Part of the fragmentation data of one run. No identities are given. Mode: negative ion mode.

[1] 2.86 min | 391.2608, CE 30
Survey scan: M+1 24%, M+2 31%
strong (>30%): 171.8125 194.8414 208.1815 252.1579 288.2110 296.2832 304.2128

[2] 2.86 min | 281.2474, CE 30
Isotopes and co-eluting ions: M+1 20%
strong (>30%): 281.2473
weak (<5%): 70.3100

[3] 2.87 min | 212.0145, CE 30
strong (>30%): 92.0490 140.9998 146.0958 148.1115
medium (5-30%): 134.0263 136.0422 156.0110

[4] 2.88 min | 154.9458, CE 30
strong (>30%): 154.9458
weak (<5%): 72.9915

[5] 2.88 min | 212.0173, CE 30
strong (>30%): 140.9999 146.0958 148.1115
medium (5-30%): 92.0489 136.0420 156.0110
weak (<5%): 134.0264

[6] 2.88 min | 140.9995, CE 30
strong (>30%): 72.7235 133.1966

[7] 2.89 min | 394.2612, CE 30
strong (>30%): 79.7713 92.4394 103.2243 201.1086 201.1272 277.6180

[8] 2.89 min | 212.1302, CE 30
strong (>30%): 92.0489 141.0000 146.0959 148.1115
medium (5-30%): 136.0423 156.0108

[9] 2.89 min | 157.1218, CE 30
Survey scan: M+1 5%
strong (>30%): 157.1219
medium (5-30%): 113.9247
weak (<5%): 93.0522 96.9744 98.9371

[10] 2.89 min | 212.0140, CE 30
strong (>30%): 92.0489 141.0000 146.0959 148.1116
medium (5-30%): 134.0263 136.0422 156.0107

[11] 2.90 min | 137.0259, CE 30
strong (>30%): 94.9790
medium (5-30%): 76.9684 84.4031 121.3695

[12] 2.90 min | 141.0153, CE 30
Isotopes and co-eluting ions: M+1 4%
strong (>30%): 104.6165 118.1019 141.0189

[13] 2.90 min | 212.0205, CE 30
strong (>30%): 92.0490 140.9999 146.0959 148.1116
medium (5-30%): 134.0269 136.0422 156.0111 212.0236

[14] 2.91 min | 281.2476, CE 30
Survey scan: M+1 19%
strong (>30%): 281.2475
weak (<5%): 70.3100

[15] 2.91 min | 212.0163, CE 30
strong (>30%): 92.0489 140.9999 146.0959 148.1115
medium (5-30%): 134.0266 136.0421 156.0106

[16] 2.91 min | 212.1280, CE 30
strong (>30%): 140.9998 146.0958 148.1115
medium (5-30%): 92.0490 134.0265 136.0420 156.0108

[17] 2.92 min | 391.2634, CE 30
strong (>30%): 331.2667
medium (5-30%): 71.8930 117.7662

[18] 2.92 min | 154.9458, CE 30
strong (>30%): 154.9458
weak (<5%): 72.9914

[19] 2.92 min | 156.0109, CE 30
strong (>30%): 92.0489 156.0109
weak (<5%): 79.9793 94.9503

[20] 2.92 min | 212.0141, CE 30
strong (>30%): 92.0489 140.9998 146.0959 148.1115
medium (5-30%): 134.0268 136.0422 156.0109

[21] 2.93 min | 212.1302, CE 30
strong (>30%): 140.9999 146.0960 148.1116
medium (5-30%): 92.0489 136.0421 156.0108
weak (<5%): 134.0265

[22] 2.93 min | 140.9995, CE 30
strong (>30%): 100.2260

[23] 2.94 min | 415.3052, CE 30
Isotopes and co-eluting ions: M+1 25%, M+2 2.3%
strong (>30%): 314.8721 332.8842 378.8632
medium (5-30%): 164.8223 199.2148 199.2329 202.8262 235.8094 251.0041

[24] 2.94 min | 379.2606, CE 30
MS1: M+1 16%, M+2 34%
strong (>30%): 281.2475 283.2620 314.8726
medium (5-30%): 89.8657 97.9584 109.1212 126.9018 151.1822 201.1077

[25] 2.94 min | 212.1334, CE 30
strong (>30%): 140.9999 146.0959 148.1116
medium (5-30%): 92.0490 134.0265 136.0421 156.0112 212.1373

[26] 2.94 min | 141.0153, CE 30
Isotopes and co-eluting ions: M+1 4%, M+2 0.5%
strong (>30%): 72.3251 87.6435

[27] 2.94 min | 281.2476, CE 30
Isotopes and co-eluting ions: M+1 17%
strong (>30%): 281.2474
weak (<5%): 70.3100

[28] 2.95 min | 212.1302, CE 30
strong (>30%): 92.0489 140.9999 146.0960 148.1115
medium (5-30%): 134.0267 136.0422 156.0106

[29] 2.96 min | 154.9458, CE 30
strong (>30%): 154.9458
weak (<5%): 72.9913

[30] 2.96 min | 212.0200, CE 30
strong (>30%): 140.9998 146.0958 148.1116
medium (5-30%): 92.0489 134.0267 136.0421 156.0110

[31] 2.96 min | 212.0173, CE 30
strong (>30%): 92.0490 140.9999 146.0959 148.1116
medium (5-30%): 134.0266 136.0419 156.0108

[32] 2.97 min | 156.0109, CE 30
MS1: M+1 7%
strong (>30%): 92.0489 156.0108
weak (<5%): 78.9716 79.9794

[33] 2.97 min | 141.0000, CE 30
strong (>30%): 95.3262 101.2998

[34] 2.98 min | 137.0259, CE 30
strong (>30%): 94.9790
medium (5-30%): 76.9686 137.0232
weak (<5%): 100.8996

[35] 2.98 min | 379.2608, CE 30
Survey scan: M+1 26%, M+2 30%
strong (>30%): 281.2472 283.2635 314.8743
medium (5-30%): 76.9573 164.8795 181.9547

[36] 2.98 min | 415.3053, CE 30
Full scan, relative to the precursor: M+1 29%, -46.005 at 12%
strong (>30%): 199.2223 314.8724 332.8856
medium (5-30%): 105.1055 143.0654 378.8661

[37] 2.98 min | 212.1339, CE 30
strong (>30%): 92.0490 140.9998 146.0958 148.1115
medium (5-30%): 134.0266 136.0422 156.0109

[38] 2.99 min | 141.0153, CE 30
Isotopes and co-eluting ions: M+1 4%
strong (>30%): 101.9591 126.6264

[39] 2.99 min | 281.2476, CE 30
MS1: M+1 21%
strong (>30%): 281.2475
weak (<5%): 197.2535

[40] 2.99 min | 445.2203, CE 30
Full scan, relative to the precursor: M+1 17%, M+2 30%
strong (>30%): 141.8533 150.9044 166.9997 187.2211 201.0098 331.2635

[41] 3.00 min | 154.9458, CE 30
strong (>30%): 154.9458
weak (<5%): 72.9914

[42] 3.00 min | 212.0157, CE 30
strong (>30%): 92.0490 140.9999 146.0960 148.1115
medium (5-30%): 134.0262 136.0421 156.0110 212.0142

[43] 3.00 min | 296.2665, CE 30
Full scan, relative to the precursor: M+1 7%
strong (>30%): 296.2664
weak (<5%): 74.0652

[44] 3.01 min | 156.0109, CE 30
strong (>30%): 92.0489 156.0108
weak (<5%): 74.0426 78.9717 79.9794 136.9979

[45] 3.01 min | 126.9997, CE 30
strong (>30%): 126.9034

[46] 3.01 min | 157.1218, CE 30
strong (>30%): 157.1218
medium (5-30%): 98.9375 113.9247
weak (<5%): 93.0520 96.9747 113.0948

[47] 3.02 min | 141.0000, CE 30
strong (>30%): 84.7490 84.8754 91.5584 127.8656

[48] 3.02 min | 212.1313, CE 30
strong (>30%): 92.0489 140.9999 146.0959 148.1116
medium (5-30%): 134.0263 136.0422 156.0108

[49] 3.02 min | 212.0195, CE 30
strong (>30%): 92.0489 141.0000 146.0958 148.1116
medium (5-30%): 134.0263 136.0422 156.0107

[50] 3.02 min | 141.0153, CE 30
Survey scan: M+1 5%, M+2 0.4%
strong (>30%): 77.2318 133.5639 137.1917

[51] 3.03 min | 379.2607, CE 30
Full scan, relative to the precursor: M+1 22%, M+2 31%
strong (>30%): 281.2475 283.2632
medium (5-30%): 201.1036 314.8724

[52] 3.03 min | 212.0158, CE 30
strong (>30%): 92.0490 140.9998 146.0959 148.1116
medium (5-30%): 134.0265 136.0422 156.0108

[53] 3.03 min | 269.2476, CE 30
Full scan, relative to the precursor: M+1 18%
strong (>30%): 269.2476
weak (<5%): 197.7622

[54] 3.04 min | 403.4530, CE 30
strong (>30%): 170.0128 194.1511 202.9568 304.2086

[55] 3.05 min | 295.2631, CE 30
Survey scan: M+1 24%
strong (>30%): 295.2631
weak (<5%): 276.8781

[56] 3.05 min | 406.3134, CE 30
strong (>30%): 197.6262
medium (5-30%): 72.2792 198.3222 270.2511 277.7909

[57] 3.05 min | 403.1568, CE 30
strong (>30%): 197.8059 304.2175
medium (5-30%): 73.8860 300.9933 349.1822

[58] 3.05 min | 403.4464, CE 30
strong (>30%): 80.0911 101.9889 183.4587 185.2875 201.1156

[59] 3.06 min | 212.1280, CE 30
strong (>30%): 92.0490 140.9999 146.0959 148.1116
medium (5-30%): 136.0421 156.0108

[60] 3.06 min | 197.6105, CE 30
strong (>30%): 113.1389 122.0267 133.0666 134.0962 155.9853

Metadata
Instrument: Thermo Q Exactive Plus Orbitrap
This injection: method: CSH, negative mode; run type: pooled QC; material: Jejunum
Title: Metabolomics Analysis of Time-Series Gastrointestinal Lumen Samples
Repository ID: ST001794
